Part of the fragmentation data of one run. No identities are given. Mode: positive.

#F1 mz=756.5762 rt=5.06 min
m/z,Intensität
81.076,0.039
105.074,0.045
137.132,0.038
151.149,0.027
184.072,0.531
515.437,0.099
515.474,0.025
545.487,0.147
545.508,0.535
638.469,0.082
639.446,0.462
639.467,0.096
697.501,0.115
697.534,0.057
698.525,1.000
754.166,0.060

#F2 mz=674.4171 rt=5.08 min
m/z,Intensität
184.076,0.221
561.060,0.055
614.146,0.058
614.188,0.607
616.170,1.000
657.512,0.119
674.418,0.151

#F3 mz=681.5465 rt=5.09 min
m/z,Intensität
271.204,0.008
280.264,0.008
468.478,0.028
474.454,0.011
474.476,0.008
492.484,0.007
498.485,0.148
509.189,0.027
565.250,0.030
621.310,0.145
622.319,0.012
622.475,0.342
639.328,0.009
681.549,1.000

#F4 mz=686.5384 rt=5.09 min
m/z,Intensität
86.098,0.029
184.072,0.636
440.792,0.041
474.474,0.049
492.476,0.117
514.461,0.435
587.337,0.039
638.452,0.726
645.321,0.066
656.984,0.083
675.537,1.000
676.543,0.076

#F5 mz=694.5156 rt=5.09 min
m/z,Intensität
74.099,0.015
184.073,0.008
280.264,0.021
327.290,0.008
346.005,0.010
348.246,0.007
419.246,0.008
448.778,0.022
474.466,0.065
492.479,0.067
579.532,0.177
610.390,0.015
635.444,0.021
654.418,0.030
664.977,0.082
694.517,1.000

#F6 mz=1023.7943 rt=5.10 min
m/z,Intensität
184.072,0.132
500.484,0.047
518.493,0.065
519.493,0.199
519.517,0.042
537.495,0.037
537.513,0.037
638.443,0.153
675.543,1.000
675.591,0.068
681.518,0.041
681.560,0.041
697.519,0.921
698.520,0.111
843.594,0.076
1005.629,0.117
1005.665,0.214
1023.790,0.699

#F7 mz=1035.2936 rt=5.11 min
m/z,Intensität
514.463,0.098
638.452,0.231
639.450,0.154
697.524,1.000
698.531,0.670
895.226,0.035
1035.296,0.864

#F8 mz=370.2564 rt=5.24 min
m/z,Intensität
60.084,0.007
81.071,0.009
86.099,0.026
93.070,0.014
104.106,0.032
118.924,0.016
136.932,0.022
162.948,0.318
184.074,0.059
222.019,0.050
222.029,0.036
262.254,0.167
325.289,0.009
355.255,0.027
361.251,0.170
370.259,1.000

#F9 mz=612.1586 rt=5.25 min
m/z,Intensität
207.036,0.170
223.062,0.221
248.986,0.022
265.024,0.023
266.998,0.120
281.052,1.000
297.081,0.491
299.061,0.092
355.072,0.867
371.102,0.067
373.076,0.097
457.006,0.030
595.111,0.051
595.137,0.228
612.165,0.699

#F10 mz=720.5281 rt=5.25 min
m/z,Intensität
100.114,0.035
500.479,0.036
518.496,0.034
621.347,1.000
690.992,0.029
720.530,0.467

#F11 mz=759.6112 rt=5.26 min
m/z,Intensität
184.074,0.274
701.559,1.000
759.603,0.239

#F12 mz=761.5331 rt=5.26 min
m/z,Intensität
184.074,0.225
185.077,0.051
186.078,0.029
219.175,0.115
444.217,0.023
540.470,0.032
632.334,0.047
664.464,0.028
688.397,0.038
701.982,0.034
702.556,0.158
703.564,1.000
723.543,0.156
731.518,0.112
761.535,0.281

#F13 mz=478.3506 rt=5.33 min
m/z,Intensität
88.077,0.312
88.114,1.000
149.025,0.025
223.046,0.021
272.213,0.038
297.126,0.040
371.112,0.027
379.218,0.047
391.296,0.027
418.162,0.103
428.357,0.021
450.211,0.037

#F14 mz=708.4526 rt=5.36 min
m/z,Intensität
88.077,0.055
88.114,0.785
184.074,0.086
525.505,0.116
593.510,0.048
621.344,1.000
649.495,0.182
663.435,0.038
691.355,0.077

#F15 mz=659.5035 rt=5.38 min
m/z,Intensität
262.257,0.069
500.481,0.444
518.494,1.000
598.439,0.042
641.500,0.158
641.525,0.029
659.510,0.952

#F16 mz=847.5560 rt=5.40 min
m/z,Intensität
219.174,0.113
394.196,0.047
552.343,0.213
574.252,0.068
606.278,0.036
612.362,0.070
711.546,0.059
718.422,0.052
749.543,0.039
749.579,0.036
770.516,0.421
774.458,0.108
774.569,0.039
787.482,0.104
787.520,0.451
788.529,0.072
830.529,0.456
847.555,1.000

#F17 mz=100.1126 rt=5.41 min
m/z,Intensität
53.042,0.027
55.058,1.000
83.088,0.772
100.114,0.725

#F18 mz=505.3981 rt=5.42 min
m/z,Intensität
59.063,0.490
118.034,0.030
149.022,0.033
470.359,0.079
505.404,1.000

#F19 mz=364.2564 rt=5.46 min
m/z,Intensität
84.079,0.109
100.119,0.030
136.929,0.017
162.944,0.139
162.949,0.038
166.057,0.019
170.964,0.020
184.077,0.040
222.016,0.089
294.213,0.026
329.250,0.054
355.256,0.436
364.254,1.000

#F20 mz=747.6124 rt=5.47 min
m/z,Intensität
184.073,0.421
689.558,1.000
729.587,0.020

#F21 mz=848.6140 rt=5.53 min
m/z,Intensität
184.074,0.372
219.174,0.148
250.251,0.148
488.482,0.087
506.490,0.750
524.508,0.068
570.460,0.056
665.515,0.284
668.538,0.076
731.517,0.080
731.547,0.112
788.470,0.099
788.511,0.221
788.544,0.072
789.500,1.000
790.560,0.116
830.593,0.652
831.542,0.130

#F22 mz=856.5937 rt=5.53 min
m/z,Intensität
184.073,1.000
550.349,0.104
593.381,0.103
633.421,0.419
633.463,0.138
671.445,0.207
673.466,0.153
711.480,0.264
716.401,0.096
716.436,0.085
752.502,0.254
753.523,0.226
755.517,0.110
755.555,0.203
756.545,0.191
796.510,0.101
798.555,0.931
798.597,0.303

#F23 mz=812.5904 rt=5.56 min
m/z,Intensität
184.073,0.173
576.508,0.022
627.524,0.071
752.516,0.058
754.534,1.000
794.600,0.022
812.590,0.421

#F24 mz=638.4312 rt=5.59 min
m/z,Intensität
88.079,0.021
88.113,0.187
223.051,0.026
271.211,0.021
335.178,0.037
354.189,0.022
453.124,0.023
509.183,0.167
551.331,0.019
565.249,0.136
621.310,0.776
638.426,1.000

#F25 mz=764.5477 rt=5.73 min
m/z,Intensität
184.073,0.166
542.493,0.024
543.491,0.028
579.538,0.026
619.475,0.026
623.488,0.029
666.482,0.042
667.486,0.034
703.586,0.019
705.579,0.039
706.585,0.082
725.553,0.154
726.558,0.117
727.550,0.018
733.533,0.028
734.540,0.027
743.462,0.015
764.555,1.000

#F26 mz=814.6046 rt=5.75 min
m/z,Intensität
184.073,0.130
756.553,1.000
814.605,0.185

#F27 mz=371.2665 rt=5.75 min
m/z,Intensität
86.096,0.032
111.053,0.041
118.921,0.062
136.930,0.030
162.948,0.416
222.023,0.103
239.139,0.040
264.271,0.216
362.259,0.521
371.267,1.000

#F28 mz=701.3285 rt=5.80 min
m/z,Intensität
125.005,0.112
184.074,1.000
683.541,0.126
683.574,0.157

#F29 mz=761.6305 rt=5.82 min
m/z,Intensität
184.074,0.249
703.573,1.000

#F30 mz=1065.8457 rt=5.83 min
m/z,Intensität
184.075,0.175
542.487,0.033
666.484,0.179
703.571,1.000
714.564,0.021
725.557,0.665
726.553,0.021
1065.844,0.509

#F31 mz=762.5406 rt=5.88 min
m/z,Intensität
184.073,0.115
502.328,0.027
502.507,0.011
503.327,0.014
503.496,0.016
573.481,0.017
577.514,0.075
577.531,0.032
579.478,0.015
579.502,0.012
621.487,0.167
703.468,0.060
704.582,0.130
744.551,0.017
746.549,0.013
756.528,0.017
758.556,0.013
762.549,1.000

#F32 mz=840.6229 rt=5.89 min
m/z,Intensität
184.074,0.121
782.568,1.000
840.614,0.246

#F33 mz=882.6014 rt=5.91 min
m/z,Intensität
184.074,0.103
603.533,0.214
604.539,0.292
605.541,0.910
782.568,0.213
783.570,0.208
865.566,0.167
882.589,1.000

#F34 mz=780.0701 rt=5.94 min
m/z,Intensität
184.074,1.000
596.472,0.127
720.461,0.169
721.466,0.058
778.060,0.039

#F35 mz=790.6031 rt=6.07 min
m/z,Intensität
184.073,0.366
604.537,0.027
605.542,0.065
649.519,0.076
732.551,1.000

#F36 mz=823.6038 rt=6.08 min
m/z,Intensität
143.154,0.028
184.072,0.182
185.074,0.015
185.087,0.009
740.582,0.013
764.482,0.010
764.511,0.012
764.550,0.014
765.563,0.217
769.469,0.011
788.570,0.011
806.509,0.013
806.568,0.441
807.557,0.012
807.573,0.024
823.599,1.000

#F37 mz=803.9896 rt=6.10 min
m/z,Intensität
125.000,0.053
184.073,1.000
185.077,0.128
599.510,0.058
621.483,0.109
720.548,0.021
745.461,0.122
745.490,0.077
758.574,0.069
782.563,0.832
783.567,0.923
784.569,0.298
784.600,0.057

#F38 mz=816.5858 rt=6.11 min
m/z,Intensität
184.073,0.222
631.552,0.021
633.483,0.015
717.591,0.017
733.553,0.016
757.478,0.019
758.566,0.604
782.570,0.037
783.577,0.029
804.555,0.021
806.569,0.043
807.571,0.060
808.578,0.063
809.578,0.034
816.582,1.000

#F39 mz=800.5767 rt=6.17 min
m/z,Intensität
184.071,0.161
185.078,0.008
496.338,0.007
526.332,0.016
717.591,0.014
782.557,0.152
783.564,0.044
783.592,0.006
784.584,0.015
800.575,1.000

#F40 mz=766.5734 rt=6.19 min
m/z,Intensität
184.074,0.226
581.542,0.048
623.504,0.033
624.507,0.052
625.509,0.423
758.569,0.474
766.566,1.000

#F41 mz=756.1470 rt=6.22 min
m/z,Intensität
125.001,0.030
184.074,1.000
185.072,0.030
185.082,0.035
753.559,0.024

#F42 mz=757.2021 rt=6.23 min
m/z,Intensität
125.000,0.020
184.073,1.000
185.075,0.082
502.326,0.048
695.468,0.024
732.538,0.028
755.547,0.033

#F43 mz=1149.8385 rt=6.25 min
m/z,Intensität
184.074,0.117
721.482,0.028
722.480,0.020
758.569,1.000
759.572,0.594
760.570,0.141
780.549,0.255
781.548,0.322
782.564,0.526
783.570,0.241
784.577,0.030
1149.835,0.308

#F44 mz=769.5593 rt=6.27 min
m/z,Intensität
184.074,0.033
579.534,0.112
580.538,1.000
752.549,0.074
758.567,0.066

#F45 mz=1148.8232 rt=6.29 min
m/z,Intensität
184.072,0.150
575.518,0.044
721.471,0.171
722.491,0.050
746.548,0.053
758.561,1.000
759.571,0.313
780.537,0.338
780.572,0.137
780.605,0.083
781.551,0.359
782.582,0.031
784.571,0.155
784.595,0.036
785.589,0.098
808.592,0.066
1113.728,0.139
1148.810,0.548

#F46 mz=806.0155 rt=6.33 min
m/z,Intensität
125.000,0.030
146.980,0.038
184.073,1.000
185.075,0.055
601.528,0.048
622.475,0.021
623.498,0.244
745.445,0.037
746.479,0.048
747.498,0.274
747.550,0.114
758.582,0.026
784.585,0.610
785.589,0.905
786.581,0.263
786.613,0.097

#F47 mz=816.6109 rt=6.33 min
m/z,Intensität
184.074,0.242
576.507,0.029
675.534,0.064
717.521,0.025
758.567,1.000

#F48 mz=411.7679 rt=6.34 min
m/z,Intensität
86.098,0.038
125.004,0.047
163.012,0.040
319.195,1.000
321.209,0.294
345.207,0.208
411.766,0.178

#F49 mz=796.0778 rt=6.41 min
m/z,Intensität
184.073,1.000
528.342,0.023
601.512,0.024
606.553,0.020
623.499,0.090
624.505,0.052
747.489,0.099
748.493,0.065
784.581,0.706
785.585,0.608
786.590,0.029
794.048,0.021
796.071,0.160

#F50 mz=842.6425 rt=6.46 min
m/z,Intensität
184.073,0.124
784.582,1.000

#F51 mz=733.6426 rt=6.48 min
m/z,Intensität
125.000,0.030
184.073,1.000
185.076,0.410
186.078,0.177
715.601,0.073
731.270,0.025

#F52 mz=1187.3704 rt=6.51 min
m/z,Intensität
184.071,0.232
732.595,0.172
734.544,0.232
758.581,0.175
772.583,0.220
780.530,0.186
784.598,0.626
785.579,0.320
796.588,0.743
797.598,0.215
806.581,1.000
808.594,0.171
810.599,0.361
830.578,0.274
832.585,0.622
833.589,0.183
834.600,0.183
1183.542,0.164

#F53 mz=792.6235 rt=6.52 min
m/z,Intensität
125.001,0.033
184.074,1.000
526.327,0.030
552.345,0.030
607.554,0.024
651.533,0.201
734.568,0.413
790.057,0.044

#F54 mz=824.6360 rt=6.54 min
m/z,Intensität
184.074,0.647
185.077,0.130
186.079,0.040
766.572,1.000

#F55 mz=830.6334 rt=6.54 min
m/z,Intensität
184.074,0.151
647.500,0.053
743.576,0.072
771.491,0.061
772.584,1.000
813.555,0.022

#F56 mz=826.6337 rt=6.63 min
m/z,Intensität
124.995,0.021
184.073,0.385
185.080,0.040
186.082,0.033
364.273,0.021
616.604,0.018
627.517,0.037
628.620,0.047
646.627,0.028
724.508,0.067
727.528,0.030
766.507,0.041
766.602,0.199
768.586,0.872
768.624,0.125
808.652,0.042
808.674,0.084
826.644,1.000

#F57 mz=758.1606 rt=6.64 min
m/z,Intensität
125.001,0.026
184.074,1.000
185.077,0.029
739.605,0.028

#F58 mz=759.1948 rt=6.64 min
m/z,Intensität
125.000,0.029
184.074,1.000
185.077,0.164
186.079,0.021

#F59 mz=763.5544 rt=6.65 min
m/z,Intensität
125.001,0.035
184.074,1.000
185.077,0.467
186.079,0.344
187.081,0.044
761.151,0.037

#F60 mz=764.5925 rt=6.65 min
m/z,Intensität
184.075,0.115
185.077,0.062
186.079,0.057
187.082,0.014
579.535,0.110
764.595,1.000

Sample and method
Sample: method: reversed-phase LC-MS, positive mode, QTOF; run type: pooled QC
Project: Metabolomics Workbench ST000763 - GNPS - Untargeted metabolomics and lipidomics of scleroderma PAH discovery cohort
